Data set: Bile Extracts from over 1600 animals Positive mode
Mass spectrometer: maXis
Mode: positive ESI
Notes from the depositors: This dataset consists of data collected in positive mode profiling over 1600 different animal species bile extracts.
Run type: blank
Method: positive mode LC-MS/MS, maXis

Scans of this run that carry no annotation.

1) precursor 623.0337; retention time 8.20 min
289.941 = 10
331.958 = 14
351.960 = 10
393.965 = 35
413.976 = 17
415.977 = 13
455.984 = 20
475.961 = 15
475.995 = 24
477.986 = 41
540.008 = 100
541.009 = 18
558.017 = 30
623.027 = 99

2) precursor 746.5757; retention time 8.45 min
184.074 = 100
185.075 = 8
200.951 = 34
216.922 = 13
218.913 = 6
226.945 = 6
267.270 = 6
336.934 = 10
339.276 = 7
605.551 = 27
606.508 = 10
606.548 = 16
607.541 = 7
607.567 = 9

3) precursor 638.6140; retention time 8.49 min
190.920 = 9
200.953 = 7
226.943 = 9
242.849 = 6
243.945 = 6
250.184 = 6
283.263 = 100
284.193 = 7
284.262 = 29
301.125 = 11
311.292 = 100
312.296 = 30
313.302 = 7
638.608 = 13

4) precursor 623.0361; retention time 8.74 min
226.957 = 12
290.933 = 12
331.956 = 12
351.960 = 12
393.971 = 16
413.979 = 14
415.973 = 12
455.990 = 18
475.990 = 13
477.992 = 45
540.005 = 100
541.017 = 15
558.014 = 27
623.035 = 64

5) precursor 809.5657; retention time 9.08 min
135.003 = 6
146.983 = 28
184.073 = 100
200.949 = 10
216.926 = 28
218.922 = 10
226.950 = 19
336.914 = 5
352.884 = 6
410.856 = 4
625.521 = 7

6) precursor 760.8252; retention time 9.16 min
184.023 = 6
184.072 = 100
200.952 = 8
216.922 = 26
218.917 = 8
226.921 = 7
226.951 = 40

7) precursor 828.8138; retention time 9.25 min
158.965 = 12
184.075 = 14
200.952 = 22
216.925 = 69
218.922 = 17
226.908 = 10
226.952 = 100
241.071 = 7
264.843 = 8
352.893 = 16
362.927 = 7
420.889 = 7
422.862 = 8
649.542 = 8

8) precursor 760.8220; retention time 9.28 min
158.963 = 14
176.070 = 5
184.025 = 4
184.072 = 100
185.074 = 11
190.920 = 4
200.951 = 11
216.924 = 37
218.921 = 13
226.898 = 6
226.953 = 85
294.947 = 8
352.895 = 13
420.875 = 9

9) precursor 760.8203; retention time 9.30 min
158.960 = 18
176.074 = 6
184.073 = 100
185.074 = 8
200.947 = 7
208.865 = 5
216.925 = 37
218.917 = 13
226.899 = 6
226.951 = 65
294.936 = 7
352.900 = 11
362.915 = 7
420.892 = 9

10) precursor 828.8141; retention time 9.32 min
158.959 = 21
176.067 = 8
184.075 = 13
208.898 = 9
216.916 = 55
218.921 = 26
226.950 = 100
239.091 = 9
294.940 = 11
352.901 = 10
355.064 = 11
362.904 = 11
420.874 = 17
430.917 = 12

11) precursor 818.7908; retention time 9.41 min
158.961 = 21
184.070 = 16
200.950 = 18
206.891 = 14
216.924 = 90
218.916 = 35
226.912 = 13
226.949 = 100
276.866 = 12
294.932 = 14
342.864 = 17
344.869 = 9
352.896 = 23
420.883 = 11

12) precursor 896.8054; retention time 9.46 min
158.965 = 24
216.895 = 16
216.923 = 75
218.920 = 24
226.953 = 100
284.910 = 10
294.939 = 12
336.913 = 8
352.861 = 11
352.894 = 22
362.923 = 16
420.840 = 12
420.893 = 19
430.907 = 17

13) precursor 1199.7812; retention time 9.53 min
158.963 = 3
216.924 = 4
219.162 = 2
226.954 = 6
270.923 = 2
336.931 = 2
352.908 = 2
420.881 = 4
472.922 = 2
478.803 = 2
520.805 = 2
958.342 = 2
1197.772 = 4
1199.782 = 100

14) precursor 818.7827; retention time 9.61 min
158.958 = 24
184.066 = 10
200.947 = 11
216.922 = 100
218.924 = 22
226.907 = 10
226.952 = 95
270.971 = 13
342.856 = 13
344.861 = 14
352.892 = 16
354.889 = 14
410.846 = 12
420.885 = 22

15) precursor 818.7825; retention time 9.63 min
135.009 = 7
158.969 = 12
200.952 = 9
206.893 = 9
208.887 = 7
216.923 = 86
218.917 = 23
226.951 = 100
342.863 = 11
344.808 = 7
352.899 = 19
354.902 = 9
410.857 = 21
412.844 = 17

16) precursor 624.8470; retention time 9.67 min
158.964 = 29
216.921 = 40
218.918 = 16
226.951 = 52
270.973 = 5
331.951 = 6
352.893 = 7
393.970 = 7
415.960 = 5
455.982 = 5
476.001 = 6
539.994 = 22
622.027 = 100
623.032 = 21

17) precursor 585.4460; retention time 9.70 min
158.954 = 7
175.026 = 5
176.074 = 4
190.924 = 7
200.946 = 5
208.897 = 4
213.002 = 5
216.915 = 11
242.929 = 4
248.888 = 5
255.229 = 8
293.053 = 4
529.369 = 7
585.449 = 100

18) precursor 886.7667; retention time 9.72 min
158.967 = 14
175.039 = 9
216.921 = 94
218.915 = 34
226.951 = 100
241.067 = 9
274.885 = 11
336.917 = 12
336.948 = 11
342.871 = 16
352.900 = 41
354.906 = 11
410.839 = 19
412.839 = 13

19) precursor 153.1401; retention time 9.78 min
96.059 = 3
96.080 = 5
97.080 = 4
98.088 = 3
110.084 = 2
111.095 = 7
112.086 = 4
123.094 = 5
125.105 = 16
137.111 = 4
153.138 = 100

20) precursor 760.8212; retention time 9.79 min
158.969 = 12
184.071 = 31
216.923 = 49
218.924 = 15
226.951 = 100
284.916 = 6
294.937 = 5
352.892 = 14
354.879 = 6
362.917 = 6
420.872 = 8
556.852 = 4

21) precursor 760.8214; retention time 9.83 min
158.963 = 25
184.074 = 16
200.951 = 11
216.921 = 73
218.917 = 15
226.950 = 100
227.959 = 7
284.915 = 5
294.940 = 14
352.898 = 16
354.888 = 6
362.934 = 9
420.889 = 13
559.515 = 10

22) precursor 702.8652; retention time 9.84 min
158.963 = 25
216.917 = 10
226.951 = 100
227.957 = 7
294.938 = 4
362.918 = 5

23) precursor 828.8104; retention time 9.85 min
158.964 = 21
200.955 = 8
216.923 = 41
218.921 = 12
226.949 = 100
294.938 = 11
352.895 = 22
354.863 = 5
354.900 = 5
362.926 = 9
420.882 = 14
559.471 = 5

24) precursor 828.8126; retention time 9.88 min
158.964 = 10
200.955 = 8
216.922 = 46
218.923 = 17
226.949 = 100
227.953 = 7
294.936 = 15
352.898 = 28
354.884 = 10
362.899 = 8
362.928 = 16
420.887 = 20
422.850 = 7
430.918 = 12

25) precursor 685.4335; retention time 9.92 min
216.920 = 1
685.433 = 100

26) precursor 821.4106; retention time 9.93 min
157.089 = 10
158.967 = 8
200.951 = 7
216.921 = 38
218.917 = 9
226.949 = 52
294.947 = 7
352.898 = 15
354.893 = 7
410.863 = 8
685.346 = 13
685.432 = 100
686.443 = 40
687.426 = 11

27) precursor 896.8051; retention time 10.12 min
158.965 = 8
200.955 = 14
216.920 = 39
218.924 = 11
226.907 = 12
226.952 = 100
284.909 = 10
294.935 = 9
352.885 = 24
354.898 = 13
362.928 = 20
420.882 = 17
422.873 = 9
430.910 = 15

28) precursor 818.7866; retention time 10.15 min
153.140 = 7
158.950 = 12
158.969 = 11
200.953 = 10
206.894 = 10
216.922 = 96
218.922 = 21
226.951 = 100
274.879 = 10
342.873 = 9
352.897 = 13
410.860 = 13
412.849 = 8
420.885 = 20

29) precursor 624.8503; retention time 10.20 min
158.963 = 29
200.945 = 7
213.010 = 4
216.923 = 62
218.918 = 11
226.951 = 89
284.921 = 5
287.938 = 4
352.899 = 6
477.998 = 6
540.001 = 11
541.038 = 4
622.030 = 100
623.033 = 15

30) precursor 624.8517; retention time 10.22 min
158.963 = 35
200.952 = 4
216.892 = 5
216.922 = 54
218.918 = 13
226.951 = 94
227.957 = 7
352.895 = 5
393.975 = 7
455.987 = 5
477.987 = 5
540.008 = 19
622.031 = 100
623.026 = 21
